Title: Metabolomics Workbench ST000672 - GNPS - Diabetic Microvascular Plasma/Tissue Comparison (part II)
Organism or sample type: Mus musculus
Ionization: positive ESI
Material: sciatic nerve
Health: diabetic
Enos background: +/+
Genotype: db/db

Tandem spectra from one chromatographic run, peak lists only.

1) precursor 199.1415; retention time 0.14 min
181.0801 (7)
181.0034 (5)
180.9683 (32)
171.1067 (11)
158.0051 (50)
157.9677 (100)
157.9433 (10)
157.1284 (14)
157.0906 (71)
157.0673 (6)
153.0794 (6)
140.0667 (6)
139.9963 (20)
139.0809 (13)
138.9603 (18)
135.1108 (7)
135.0748 (7)
129.0962 (15)
126.9637 (10)
116.9439 (24)
116.0633 (6)
115.0845 (5)
115.0442 (27)
113.9797 (9)
98.9713 (84)
98.9569 (35)
98.0573 (5)
97.9875 (7)
87.0513 (9)
84.0785 (8)
74.0985 (10)
74.0926 (6)
73.0376 (7)
57.9347 (9)
56.9686 (7)
54.9843 (7)

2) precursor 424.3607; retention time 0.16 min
424.3624 (100)
407.3932 (2)
407.3340 (41)
407.2821 (4)
389.3189 (3)
364.2135 (3)
364.0774 (2)
341.1880 (2)
337.2242 (8)
337.1899 (3)
325.2856 (8)
322.9935 (4)
317.0112 (2)
303.9599 (2)
262.9812 (2)
259.9705 (3)
259.9307 (2)
258.0409 (2)
254.1412 (3)
240.9829 (3)
239.1500 (81)
239.1056 (2)
215.9907 (5)
214.9885 (2)
208.1657 (2)
195.1244 (2)
177.1136 (4)
151.0986 (2)
149.0270 (4)
133.0860 (13)
102.1290 (3)
89.0624 (7)
88.1139 (4)
84.0820 (3)
59.0648 (2)
57.0723 (2)

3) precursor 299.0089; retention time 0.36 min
299.0087 (60)
258.0864 (7)
243.0656 (3)
217.0814 (37)
217.0064 (5)
186.9996 (5)
180.9829 (2)
135.0027 (100)
130.9389 (5)

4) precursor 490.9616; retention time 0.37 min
490.9579 (100)
472.9645 (7)
431.1488 (20)
431.0835 (9)
431.0439 (14)
430.8842 (9)
413.0158 (7)
412.9485 (9)
409.1552 (30)
409.1247 (18)
409.0798 (18)
408.9647 (37)
408.9496 (35)
327.1888 (8)
327.1039 (14)
327.0810 (6)
326.9558 (12)
323.0862 (8)
288.9504 (7)
268.9959 (77)
251.0640 (7)
245.1110 (28)
245.0529 (17)
245.0268 (7)
244.9536 (58)
213.1250 (10)
212.1294 (6)
197.0797 (12)
186.9952 (57)
162.9532 (6)
104.9922 (11)
100.1196 (9)
80.9465 (9)
59.0617 (8)

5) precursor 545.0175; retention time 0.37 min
545.0157 (100)
499.2052 (5)
485.2366 (3)
485.0734 (4)
484.9631 (5)
484.9327 (4)
463.1916 (3)
463.0145 (21)
462.9923 (6)
406.9394 (2)
406.2572 (4)
402.9256 (2)
381.1303 (2)
381.0887 (38)
381.0435 (3)
381.0102 (10)
320.9276 (9)
299.1276 (6)
299.0775 (7)
299.0096 (91)
269.0260 (4)
268.9946 (18)
217.0835 (28)
217.0054 (16)
187.0048 (4)
186.9962 (8)
135.0033 (35)
123.1128 (3)
105.0009 (5)

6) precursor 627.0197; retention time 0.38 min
627.0220 (100)
625.2900 (11)
586.2256 (5)
567.1356 (8)
567.0381 (21)
566.9850 (4)
548.9756 (10)
548.9335 (10)
545.1290 (3)
545.0944 (23)
545.0092 (36)
515.0131 (15)
488.9495 (33)
485.0252 (22)
484.9413 (22)
484.9071 (22)
463.0261 (2)
463.0033 (21)
402.9384 (7)
402.8945 (4)
381.0926 (23)
381.0701 (13)
350.9955 (8)
336.9219 (6)
320.9334 (10)
299.0080 (83)
269.0053 (40)
262.9812 (4)
217.0805 (9)
217.0017 (6)
186.9979 (22)
135.0071 (17)

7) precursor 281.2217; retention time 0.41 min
281.2220 (100)
264.1928 (2)
221.1162 (1)
208.1317 (33)
199.1303 (1)
198.1302 (1)
190.1205 (1)
180.1369 (2)
162.1273 (1)
161.0315 (1)
142.0840 (2)
123.1174 (14)
97.0657 (1)
84.0824 (2)
81.0725 (3)
67.0552 (1)

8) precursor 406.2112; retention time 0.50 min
406.2100 (35)
389.1848 (100)
388.1779 (4)
371.1769 (3)
283.1061 (3)
269.1305 (6)
268.1260 (4)
212.1167 (4)
147.0648 (3)
129.0553 (2)
123.0707 (2)
122.0683 (8)
121.0661 (11)
107.0767 (2)
106.0732 (11)
105.0713 (17)
93.0692 (3)

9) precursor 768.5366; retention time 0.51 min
768.5343 (23)
751.5079 (18)
393.2851 (75)
376.2586 (100)

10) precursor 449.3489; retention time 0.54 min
449.3488 (100)
432.2672 (1)
376.2612 (11)
74.0983 (12)

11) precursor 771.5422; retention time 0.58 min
771.5461 (50)
754.5213 (22)
396.2950 (22)
395.2923 (49)
394.2888 (47)
393.2865 (19)
379.2672 (44)
378.2650 (94)
377.2625 (100)
376.2601 (46)

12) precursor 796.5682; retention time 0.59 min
796.5716 (13)
421.3171 (100)
410.1657 (74)
409.1618 (68)
376.2604 (42)

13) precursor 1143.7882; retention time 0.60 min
1143.7903 (34)
768.5374 (98)
751.5090 (33)
393.2864 (100)
376.2596 (63)

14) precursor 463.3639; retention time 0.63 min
463.3633 (100)
376.2595 (13)
88.1136 (65)

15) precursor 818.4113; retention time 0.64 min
818.4097 (40)
633.5895 (6)
633.5623 (2)
432.2369 (56)
415.2101 (100)
404.2099 (15)
387.1762 (31)
295.1201 (3)
281.1390 (9)
135.0786 (2)
119.0864 (12)
105.0716 (2)

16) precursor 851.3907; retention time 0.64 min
851.3943 (28)
476.3676 (30)
475.3627 (25)
437.1924 (100)
377.2635 (2)
376.2547 (3)

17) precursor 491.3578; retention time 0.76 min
491.3587 (100)
430.8774 (2)
392.2546 (66)
391.0089 (1)
374.2442 (19)
308.1958 (21)
224.1413 (2)
207.1101 (3)
100.1121 (5)
59.0634 (2)

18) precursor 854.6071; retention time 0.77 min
837.5528 (2)
794.7427 (3)
479.3569 (60)
463.3632 (100)
88.1141 (3)

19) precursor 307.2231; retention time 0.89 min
307.2204 (100)
290.2122 (14)
290.1696 (5)
289.2531 (3)
289.2387 (3)
289.2209 (10)
289.2132 (2)
289.1931 (9)
266.2036 (5)
265.1224 (2)
247.1026 (5)
247.0472 (4)
247.0064 (8)
246.9839 (3)
224.1539 (8)
224.1349 (3)
222.1614 (6)
220.1779 (6)
220.1046 (8)
219.1152 (3)
205.1063 (3)
187.0382 (7)
187.0265 (17)
185.9322 (8)
161.1010 (3)
144.0927 (2)
138.0613 (2)
102.1258 (5)
98.9771 (8)
89.1137 (3)
88.1157 (6)
84.0883 (2)
83.0486 (3)
80.9479 (3)
59.0612 (2)
55.0564 (4)

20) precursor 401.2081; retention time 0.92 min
401.2054 (100)
384.2867 (11)
383.3174 (7)
341.0899 (13)
340.9563 (9)
340.9355 (16)
319.0705 (4)
296.9844 (6)
296.9523 (14)
296.9424 (6)
272.1513 (14)
265.2776 (4)
114.1478 (2)
111.0886 (4)
103.1248 (4)
89.1172 (19)
88.1137 (45)
59.0630 (31)

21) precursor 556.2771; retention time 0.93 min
556.2781 (74)
539.4208 (3)
522.2979 (3)
511.2216 (100)
436.1558 (3)
433.1898 (2)
427.3016 (2)
398.1438 (3)
393.1414 (25)
380.1504 (6)
371.2259 (28)
230.2464 (14)
215.0572 (3)
177.1125 (3)
161.1344 (3)
133.0859 (8)
119.0882 (4)
89.0604 (4)

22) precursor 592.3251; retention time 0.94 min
592.3287 (100)
532.2490 (5)
532.2018 (8)
512.4467 (10)
512.4143 (92)
495.4191 (2)
495.3846 (32)
473.1736 (5)
354.9674 (5)
327.1942 (6)
230.2487 (6)
88.1128 (18)

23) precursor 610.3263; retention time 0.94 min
610.3258 (100)
608.3721 (2)
528.8193 (2)
523.2079 (1)
511.2209 (45)
490.1086 (1)
433.1714 (3)
393.1458 (9)
355.0950 (2)
355.0662 (6)
333.1229 (2)
184.0713 (1)
100.1104 (4)
83.0892 (1)

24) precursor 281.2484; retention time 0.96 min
263.2369 (40)
263.2249 (16)
245.2269 (62)
239.1930 (23)
239.1428 (100)
221.0913 (30)
221.0323 (59)
220.9691 (22)
206.0969 (21)
198.1244 (28)
180.0835 (20)
179.1439 (20)
161.0128 (25)
160.9983 (38)
160.9837 (19)
159.0301 (38)
155.0457 (50)
151.0293 (89)
150.0290 (54)
149.0254 (81)
135.1145 (17)
125.0908 (39)
113.0704 (40)
113.0554 (11)
111.1129 (10)
109.1076 (10)
108.0824 (21)
107.0840 (10)
102.9691 (20)
100.9674 (15)
99.9783 (22)
99.0865 (20)
98.9749 (76)
95.0878 (36)
69.0731 (12)
57.0731 (34)

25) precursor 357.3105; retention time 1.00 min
357.3138 (100)
312.1837 (12)
299.1139 (4)
297.1497 (4)
297.0220 (16)
296.9952 (16)
277.2978 (15)
255.9625 (41)
237.0010 (14)
228.1356 (7)
228.1185 (7)
227.1220 (7)
213.1436 (7)
165.0907 (3)
142.0861 (3)
139.1139 (8)
122.0704 (10)
121.0644 (3)
102.1008 (2)
98.9775 (7)
89.1123 (7)
88.1147 (38)
59.0643 (67)

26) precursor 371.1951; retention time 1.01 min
371.1998 (54)
312.2274 (3)
311.2356 (4)
268.2614 (100)
197.1313 (2)
88.1144 (8)
85.0260 (4)
59.0623 (42)

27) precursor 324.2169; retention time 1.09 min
324.2138 (100)
307.2480 (5)
307.2184 (3)
307.1714 (5)
289.2085 (3)
282.1889 (11)
279.1610 (42)
279.0974 (3)
279.0844 (1)
264.0719 (7)
242.2499 (3)
237.1677 (3)
230.2466 (2)
223.1072 (6)
223.0574 (3)
205.0846 (15)
181.0599 (5)
149.0247 (34)
140.1029 (2)
139.0157 (2)
127.0846 (1)
102.1263 (1)
88.1107 (2)
69.0726 (2)
59.0500 (2)
57.0733 (2)

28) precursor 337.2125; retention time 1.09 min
337.2154 (100)
319.2150 (7)
295.1687 (2)
279.0970 (5)
279.0898 (2)
277.0674 (5)
254.1486 (4)
216.9507 (8)
198.9138 (2)
194.0943 (4)
121.1041 (3)
98.9783 (3)
84.0819 (3)
59.0632 (91)

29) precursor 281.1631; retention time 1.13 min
281.1619 (41)
239.1518 (6)
225.0994 (4)
224.0968 (3)
222.1593 (2)
221.0898 (2)
207.0912 (16)
206.0884 (5)
197.0976 (3)
168.0346 (2)
158.9963 (3)
151.0280 (100)
150.0261 (77)
149.0222 (52)
127.0869 (3)
123.0317 (3)
122.0331 (3)
121.0252 (4)
100.9816 (4)
84.0842 (3)
57.0718 (8)

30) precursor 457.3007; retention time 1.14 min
457.3002 (100)
440.2635 (2)
399.3322 (6)
399.2726 (2)
399.2547 (8)
397.2994 (2)
397.2361 (2)
397.0505 (1)
337.2071 (12)
256.9622 (1)
88.1148 (4)
59.0628 (17)

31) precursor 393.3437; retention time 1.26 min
393.3461 (35)
376.2592 (100)
320.2563 (4)
302.1847 (5)
293.1901 (5)
292.2024 (3)
123.1164 (2)

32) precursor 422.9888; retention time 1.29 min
363.0302 (30)
340.1524 (10)
336.2188 (38)
296.9633 (18)
257.0344 (17)
214.9914 (100)
214.9740 (23)
214.9668 (38)
196.9411 (15)
196.9340 (25)
88.1145 (5)
85.0286 (65)
59.0634 (12)

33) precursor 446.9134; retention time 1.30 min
388.2794 (9)
388.2495 (58)
387.2814 (15)
387.2466 (100)
386.9733 (9)
327.2104 (3)
308.9846 (8)
278.9322 (8)
119.0816 (5)
88.1132 (4)
85.0292 (6)
59.0644 (6)

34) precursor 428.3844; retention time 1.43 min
428.3877 (100)
411.2696 (12)
393.2739 (9)
375.3048 (18)
368.2521 (12)
368.2007 (12)
327.2439 (8)
327.1911 (41)
327.1647 (3)
313.2657 (5)
299.1493 (11)
290.2164 (13)
271.1521 (27)
267.1629 (100)
233.1988 (9)
182.1336 (2)
165.0900 (4)
121.0639 (7)
102.1290 (44)
100.1145 (25)
88.1134 (87)
88.0794 (4)
59.0600 (14)

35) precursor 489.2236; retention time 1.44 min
472.3295 (44)
392.3521 (100)
295.1968 (12)
249.1380 (21)
241.0763 (31)
225.0773 (30)
211.0615 (39)
121.0650 (30)
105.0705 (73)
88.1146 (9)
59.0642 (10)

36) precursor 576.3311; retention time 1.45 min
576.3303 (100)
559.3946 (1)
523.3934 (1)
518.3152 (5)
516.2363 (14)
514.2328 (1)
514.1768 (2)
496.4295 (5)
496.4104 (7)
479.3892 (10)
479.1962 (1)
475.0265 (2)
455.1847 (17)
319.2053 (1)
277.2202 (1)
89.0560 (1)
88.1130 (24)

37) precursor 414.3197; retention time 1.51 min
397.2959 (100)
396.3600 (3)
361.2955 (3)
294.1754 (3)
291.2398 (6)
271.1534 (79)
227.1263 (3)
209.1144 (5)
177.1088 (8)
165.0921 (12)
133.0856 (6)
121.0634 (12)
102.1262 (7)
93.0705 (2)
89.0613 (3)
88.1129 (43)
85.1055 (2)
85.0302 (3)
71.0868 (4)

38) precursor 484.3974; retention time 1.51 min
484.4001 (40)
441.2343 (100)
411.2755 (11)
343.2586 (7)
323.1878 (5)
259.9756 (2)
195.0147 (3)
176.9916 (13)
135.1154 (3)
120.9729 (2)
88.1247 (2)
88.1134 (16)

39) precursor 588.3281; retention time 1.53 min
588.3304 (100)
544.0978 (4)
528.2366 (3)
528.1530 (2)
503.3441 (8)
503.1549 (3)
489.2210 (6)
489.2007 (1)
484.1864 (3)
457.1937 (4)
445.2063 (1)
431.1876 (2)
249.1096 (2)
100.1138 (10)
88.1108 (1)
83.0884 (2)
59.0614 (1)

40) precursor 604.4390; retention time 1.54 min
604.4396 (100)
602.5320 (1)
587.4141 (25)
587.1657 (2)
569.4031 (1)
546.3425 (2)
544.2610 (1)
543.3870 (1)
543.3715 (1)
519.3229 (8)
500.2267 (1)
460.2543 (3)
447.2541 (5)
441.3243 (2)
441.2173 (1)
439.1953 (2)
403.2453 (1)
359.2042 (1)
349.2708 (2)
331.2662 (1)
305.2457 (6)
261.2181 (4)
221.1493 (1)
209.1217 (1)
184.0792 (1)
177.1138 (2)
165.0882 (1)
133.0856 (4)
121.0661 (1)
104.1070 (1)
102.1285 (1)
89.0605 (1)
71.0879 (1)
